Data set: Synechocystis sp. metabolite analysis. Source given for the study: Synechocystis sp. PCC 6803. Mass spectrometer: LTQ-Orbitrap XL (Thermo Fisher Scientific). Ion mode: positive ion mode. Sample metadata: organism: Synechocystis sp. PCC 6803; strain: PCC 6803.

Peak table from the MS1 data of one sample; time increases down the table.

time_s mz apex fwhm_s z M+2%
339 842.5624 7.8e4 83 - -
339 567.3308 4.8e4 31 - -
339 325.3211 4.1e4 15 - -
342 856.4897 9.6e4 24 - -
342 266.2325 7.1e4 83 - -
342 369.3585 6.1e4 15 - -
342 454.4001 5.6e4 15 - -
342 300.2895 5.6e4 18 - -
342 438.4050 4.9e4 24 - -
342 681.4059 4.1e4 15 - -
342 250.2093 4.0e4 73 - -
342 376.0484 3.6e4 89 - -
342 376.0267 3.5e4 98 - -
342 810.3856 3.4e4 21 - -
345 176.0553 1.7e5 12 - -
345 162.0760 1.7e5 12 - -
345 288.2895 9.8e4 21 - -
345 424.2175 8.5e4 15 - -
345 314.3051 7.8e4 12 - -
345 571.2875 7.3e4 21 - -
345 260.1492 7.1e4 18 - -
345 235.1757 7.0e4 18 - -
345 1360.7591 6.1e4 33 - -
345 469.2753 5.6e4 12 - -
345 242.1386 5.5e4 27 - -
345 313.3211 5.3e4 15 - -
345 698.4321 4.4e4 28 - -
345 872.4839 3.6e4 15 - -
345 762.4999 3.4e4 12 - -
345 835.5346 2.9e4 30 - -
348 1082.5596 1.6e5 40 1 -
348 245.2030 1.1e5 28 - -
348 315.2641 7.2e4 18 - -
348 613.4422 5.6e4 15 - -
348 566.8294 5.0e4 27 - -
348 408.3582 4.9e4 18 - -
348 344.1814 4.8e4 12 - -
351 255.1073 1.4e5 15 - -
351 209.2011 1.4e5 15 - -
351 586.6349 9.4e4 43 - -
351 436.3895 8.9e4 43 - -
351 1100.5704 8.2e4 25 1 -
351 767.4354 7.1e4 15 - -
351 446.3486 6.3e4 18 - -
351 450.4051 5.5e4 24 - -
351 843.5664 4.2e4 52 - -
351 446.3741 4.1e4 15 - -
351 563.3432 3.5e4 18 - -
351 272.2582 3.2e4 25 - -
351 1123.7403 3.1e4 37 - -
351 697.4198 3.0e4 15 - -
354 430.2433 2.1e5 15 1 -
354 830.4746 1.0e5 15 - -
354 434.3738 9.1e4 34 1 -
354 1066.5649 6.6e4 19 1 -
354 844.5786 6.4e4 58 1 -
354 813.4480 5.5e4 12 - -
354 374.3263 4.5e4 31 - -
354 489.3419 3.7e4 12 - -
357 1227.6869 1.0e5 22 1 33
357 426.4051 8.8e4 19 - -
357 579.0440 3.8e4 22 - -
357 782.4537 3.0e4 25 - -
360 412.3895 1.9e5 19 1 -
360 632.3397 1.6e5 16 1 -
360 674.3632 1.6e5 16 2 -
360 285.2898 1.3e5 13 - -
360 1004.4997 1.3e5 22 1 -
360 696.4164 1.0e5 25 - -
360 666.3745 9.5e4 16 2 -
360 385.3422 8.6e4 19 - -
360 818.4215 8.1e4 13 - -
360 1981.1811 7.7e4 13 1 -
360 693.3457 6.0e4 25 - -
360 586.4313 5.9e4 19 - -
360 432.3582 5.4e4 31 - -
360 448.3895 5.4e4 25 - -
360 817.4429 4.9e4 16 - -
360 457.3633 4.8e4 19 - -
360 1291.7625 4.7e4 16 - -
360 739.3426 4.5e4 28 - -
360 158.1903 4.3e4 19 - -
360 244.2062 4.2e4 22 - -
360 871.6256 3.9e4 16 - -
360 1018.7561 3.7e4 25 1 -
360 1148.5974 3.5e4 16 2 -
364 800.5518 1.5e5 25 1 -
364 1014.6935 1.5e5 13 1 -
364 784.3975 1.4e5 19 1 -
364 413.3483 1.3e5 16 - -
364 725.4431 1.2e5 19 1 -
364 355.1580 1.1e5 22 2 -
364 1464.7982 9.2e4 16 2 -
364 714.4272 6.4e4 19 - -
364 1214.0897 5.5e4 16 3 -
364 340.1820 5.4e4 16 - -
364 771.7232 4.7e4 19 - -
364 325.1127 4.6e4 16 - -
364 756.4201 4.4e4 13 - -
364 810.4856 4.2e4 16 - -
367 829.5937 1.7e5 19 1 16
367 1010.9811 6.7e4 19 3 -
367 1504.9325 6.4e4 22 1 -
367 694.4006 5.9e4 22 - -
367 384.3106 5.8e4 16 - -
367 739.4592 4.1e4 16 - -
367 1011.6201 3.7e4 21 - -
367 410.3739 3.5e4 31 - -
367 635.3630 3.3e4 28 - -
367 1810.9665 3.3e4 13 - -
367 484.4106 3.2e4 16 - -
367 1017.3261 3.2e4 19 - -
370 1493.4405 2.0e5 22 2 -
370 1001.6381 1.7e5 19 3 -
370 653.3742 1.3e5 22 1 -
370 1003.2898 1.3e5 22 3 -
370 675.3563 1.2e5 15 1 -
370 448.1447 9.8e4 12 - -
370 418.3525 7.6e4 19 - -
370 382.2950 7.3e4 12 - -
370 235.1854 7.0e4 46 - -
370 491.3212 6.2e4 15 - -
370 1009.2987 5.7e4 25 - -
370 319.1975 5.2e4 12 - -
370 1128.5919 4.9e4 15 1 -
370 431.1182 4.6e4 12 - -
370 1007.3139 4.1e4 25 3 -
370 1538.4982 4.0e4 22 2 -
370 810.9445 3.9e4 61 - -
370 348.1754 3.9e4 25 - -
370 1501.9540 3.7e4 22 2 -
370 296.1215 3.6e4 15 - -
370 810.3773 3.4e4 49 - -
370 378.0227 3.1e4 74 - -
370 609.3002 3.0e4 67 - -
373 615.1797 1.1e5 18 1 -
373 928.5480 6.9e4 12 1 -
373 873.5832 6.6e4 18 1 -
373 1010.9513 6.4e4 18 - -
373 1154.5717 5.9e4 52 1 -
373 1008.6122 5.9e4 22 3 -
373 831.3353 5.3e4 264 - -
373 1505.4350 5.2e4 19 - -
373 330.1657 4.8e4 12 - -
373 411.7039 3.8e4 18 - -
373 621.2917 3.6e4 46 - -
373 992.2073 3.5e4 15 - -
373 990.2106 3.4e4 12 - -
373 188.2008 3.4e4 12 - -
373 804.4151 3.1e4 15 - -
373 1515.9691 3.1e4 25 2 -
376 342.2636 2.1e5 18 1 -
376 358.1607 7.6e4 18 - -
376 432.3681 7.0e4 18 - -
376 846.4360 5.3e4 37 1 -
376 534.9361 5.2e4 43 - -
376 1009.6327 4.5e4 25 - -
376 1080.2177 4.0e4 58 - -
376 1504.4307 3.5e4 25 - -
376 1214.7204 3.1e4 12 - -
379 843.4536 7.0e4 67 - -
379 616.3625 6.3e4 15 - -
379 991.2901 4.1e4 26 3 -
379 1136.5591 3.4e4 23 1 -
379 850.5165 2.9e4 33 1 -
382 574.3520 1.3e5 18 1 -
382 785.4365 9.0e4 18 1 -
382 1178.5694 6.5e4 27 1 -
382 300.2167 4.1e4 15 - -
382 561.3561 3.8e4 17 - -
382 252.2168 3.7e4 76 - -
382 1388.7062 3.5e4 27 - -
382 582.3185 3.1e4 23 - -
385 1098.5545 4.7e4 59 - -
385 810.3761 3.7e4 52 2 -
385 885.6046 3.4e4 27 - -
385 768.4387 3.2e4 20 - -
388 992.2929 4.7e4 17 - -
388 752.4437 4.7e4 27 - -
388 890.4780 4.3e4 18 - -
388 914.5330 4.1e4 12 - -
388 376.0493 3.5e4 93 - -
388 810.9531 3.1e4 98 - -
391 212.1182 1.6e5 15 - -
391 229.0818 1.5e5 15 - -
391 934.5736 6.4e4 21 1 -
391 441.6778 5.3e4 15 2 -
391 874.5012 4.8e4 18 1 -
391 554.2631 4.5e4 26 - -
391 839.4637 3.2e4 15 - -
393 816.5467 1.7e5 46 1 -
393 748.4841 1.6e5 18 1 -
393 1138.5766 1.1e5 36 1 -
393 578.3910 8.8e4 15 1 -
393 306.0616 5.8e4 18 - -
393 920.5946 5.7e4 42 1 -
393 1362.2629 5.2e4 30 - -
393 692.4214 4.8e4 15 - -
393 650.3503 4.1e4 30 - -
393 892.3534 3.8e4 15 - -
393 1035.6043 3.7e4 24 1 -
393 291.1185 3.5e4 12 - -
393 926.5607 3.4e4 18 1 -
393 571.3283 3.3e4 77 - -
396 416.2276 1.5e5 15 1 -
396 1006.4888 6.4e4 15 1 -
396 951.9510 6.2e4 15 2 -
400 245.1131 1.6e5 15 - -
400 553.9298 7.7e4 86 - -
400 734.4687 6.7e4 18 - -
400 832.5416 5.0e4 52 - -
400 1033.5882 3.7e4 18 - -
400 922.6113 3.5e4 30 1 -
403 834.5574 1.7e5 31 1 -
403 1361.2612 9.1e4 101 - -
403 227.1026 7.9e4 15 - -
403 308.1814 5.4e4 15 - -
403 640.3601 4.8e4 15 - -
403 720.4529 4.7e4 18 1 -
403 847.3765 4.1e4 78 - -
403 285.1056 3.9e4 15 - -
403 1172.5826 3.8e4 28 1 -
403 235.1717 3.4e4 52 - -
403 532.3049 3.4e4 12 - -
403 431.2136 3.0e4 19 - -
406 794.4898 1.3e5 22 1 12
409 1076.6308 5.1e4 22 1 -
409 908.4824 4.6e4 19 - -
409 992.4733 4.5e4 22 - -
409 814.5427 3.5e4 12 - -
409 903.6154 3.0e4 31 - -
412 1114.6075 8.7e4 25 1 -
412 207.1590 7.2e4 449 - -
412 338.3415 3.5e4 151 - -
412 1064.6305 3.0e4 19 - -
415 155.1542 1.9e5 16 - -
415 958.4707 7.6e4 25 1 -
415 1074.6150 5.3e4 35 1 -
415 847.8782 4.8e4 25 2 -
418 1619.8226 1.3e5 89 1 45
418 972.4864 1.2e5 19 1 12
418 259.0923 1.0e5 22 - -
418 449.6754 4.8e4 16 - -
418 634.3730 3.1e4 34 - -
422 357.1767 1.8e5 16 1 -
422 178.0355 1.6e5 294 - -
422 167.0128 1.5e5 92 - -
422 1088.5939 1.5e5 41 1 -
422 1188.7647 1.0e5 65 1 44
422 1202.7807 9.1e4 66 1 32
422 151.0352 7.6e4 84 - -
422 872.4851 7.4e4 16 - -
422 308.0909 6.5e4 57 - -
422 1112.5915 5.4e4 32 1 -
422 1255.5321 4.8e4 71 1 29
422 936.5899 4.2e4 35 - -
422 758.5158 3.4e4 16 - -
422 318.2272 3.0e4 16 - -
425 1078.6098 7.1e4 26 1 -
425 875.5991 6.8e4 25 1 -
425 1082.5986 4.7e4 38 1 -
425 392.2874 3.7e4 151 - -
425 667.2392 3.7e4 69 - -
428 526.2581 3.9e4 13 - -
431 482.6642 1.9e5 16 2 -
431 473.6589 7.1e4 19 2 -
431 319.1135 6.7e4 16 - -
431 1072.5987 5.6e4 35 1 -
431 456.3793 3.7e4 32 - -
431 964.3220 3.6e4 16 - -
434 692.4578 1.1e5 19 1 -
434 218.1135 7.7e4 16 - -
434 1064.5934 6.5e4 22 1 20
434 1128.5868 3.8e4 35 1 -
434 1050.5774 3.1e4 26 1 -
434 171.1455 3.0e4 35 - -
438 249.1080 8.1e4 13 - -
438 988.6205 6.6e4 53 1 -
438 172.9563 3.5e4 81 - -
438 1318.3908 3.0e4 26 3 -
441 277.1029 1.7e5 17 - -
441 276.1077 1.7e5 20 - -
441 231.0975 8.1e4 20 - -
441 188.1296 4.2e4 66 - -
441 536.8028 3.0e4 23 2 -
444 310.2124 2.0e5 16 - -
444 316.1001 1.5e5 17 1 -
444 990.6370 9.0e4 31 1 20
444 177.0505 8.1e4 13 - -
444 1020.5415 3.2e4 13 1 -
444 150.0761 3.1e4 20 - -
447 236.9981 8.8e4 25 - -
447 158.0964 5.2e4 37 - -
447 618.3055 4.5e4 41 1 -
447 766.4946 3.4e4 25 1 -
451 364.1713 1.2e5 22 1 -
454 551.3514 1.9e5 44 2 -
454 346.1608 4.9e4 18 - -
456 485.2704 3.9e4 15 - -
459 1044.4979 1.0e5 15 1 -
459 1030.4824 1.0e5 15 1 -
459 386.1531 4.5e4 18 - -
459 235.1694 3.0e4 145 - -
462 270.0641 1.9e5 12 - -
462 462.1944 1.2e5 18 1 -
462 474.6668 9.3e4 27 2 -
462 260.1491 9.0e4 15 - -
462 440.2124 7.9e4 18 1 -
462 242.1386 6.2e4 18 - -
462 457.6729 3.8e4 15 2 -
462 423.0959 3.6e4 18 - -
462 257.1131 3.5e4 15 - -
465 175.0532 1.9e5 16 2 -
465 1110.6370 1.6e5 21 1 20
465 256.0614 8.3e4 9 - -
465 322.1131 8.0e4 16 - -
465 489.1463 7.9e4 13 - -
465 171.5340 7.0e4 16 - -
465 246.0739 5.9e4 16 - -
465 481.6564 5.4e4 28 2 -
465 932.4498 4.8e4 13 - -
465 810.3755 4.6e4 55 - -
465 313.0515 3.8e4 16 - -
465 569.2637 3.5e4 16 - -
468 1108.6202 1.7e5 25 1 -
468 264.0501 1.6e5 12 - -
468 490.6616 1.2e5 21 2 -
468 822.4086 9.5e4 290 - -
468 245.0828 8.3e4 16 - -
468 162.5287 4.3e4 15 - -
468 214.0335 4.2e4 45 - -
468 418.6753 3.8e4 21 2 -
468 191.0282 3.3e4 15 - -
472 1104.5888 1.4e5 34 1 -
474 413.1413 9.0e4 16 - -
474 310.2123 7.6e4 19 1 -
474 276.1077 5.1e4 22 - -
478 553.5954 1.8e5 170 - -
478 1126.6219 9.6e4 61 1 -
478 553.9298 8.5e4 128 - -
478 282.2215 5.7e4 428 - -
478 1006.6319 5.4e4 79 - -
478 766.4946 3.1e4 28 - -
481 180.1019 6.4e4 15 - -
481 562.8375 5.9e4 156 - -
481 978.4943 5.7e4 16 1 -
481 1150.9701 5.2e4 21 3 -
481 1008.6477 4.1e4 67 - -
481 235.1686 3.4e4 28 - -
481 272.0877 3.3e4 15 - -
484 474.2267 8.1e4 18 1 -
484 232.1695 8.0e4 452 - -
484 664.4267 4.5e4 21 - -
484 571.3283 3.2e4 67 - -
484 219.1128 3.1e4 16 - -
487 482.6642 1.5e5 21 2 -
487 1361.2610 1.0e5 292 - -
487 266.1247 9.3e4 18 - -
487 1036.5361 6.5e4 18 1 -
487 377.1454 4.9e4 12 - -
487 1138.5949 3.0e4 58 1 -
490 247.0923 1.8e5 18 - -
490 562.3360 7.8e4 165 - -
490 411.2031 7.5e4 156 - -
490 462.2267 6.1e4 21 - -
490 235.1884 4.7e4 15 - -
490 317.1454 3.6e4 12 - -
490 1120.5840 3.6e4 79 1 -
493 217.0818 8.5e4 15 - -
493 1004.6156 4.2e4 89 - -
496 780.4741 1.3e5 27 1 -
496 946.7708 4.1e4 145 - -
499 599.1422 1.9e5 9 - -
499 317.1012 1.5e5 15 - -
499 908.3484 1.0e5 15 1 -
499 978.5206 6.6e4 21 1 -
499 810.8773 3.8e4 67 - -
499 426.6726 2.9e4 28 2 -
502 491.1190 1.7e5 15 - -
502 493.1345 9.3e4 15 - -
502 548.6034 6.1e4 82 - -
502 379.0475 4.9e4 12 - -
502 276.1189 4.6e4 15 - -
502 705.4527 3.5e4 21 - -
502 1007.6346 3.1e4 76 - -
502 970.9402 3.1e4 12 2 -
502 1022.5458 2.9e4 24 1 -
505 298.1145 1.4e5 15 - -
505 535.2703 7.2e4 18 - -
505 632.2847 4.3e4 27 - -
505 235.1695 4.0e4 24 - -
505 752.4791 3.2e4 33 1 -
508 415.1975 1.8e5 160 - -
508 260.0875 3.8e4 15 - -
508 238.1912 3.4e4 21 - -
511 994.5154 1.7e5 22 1 17
511 501.1689 6.8e4 16 - -
511 964.6213 6.6e4 30 1 -
511 352.1126 5.1e4 300 - -
514 694.4372 1.2e5 21 1 -
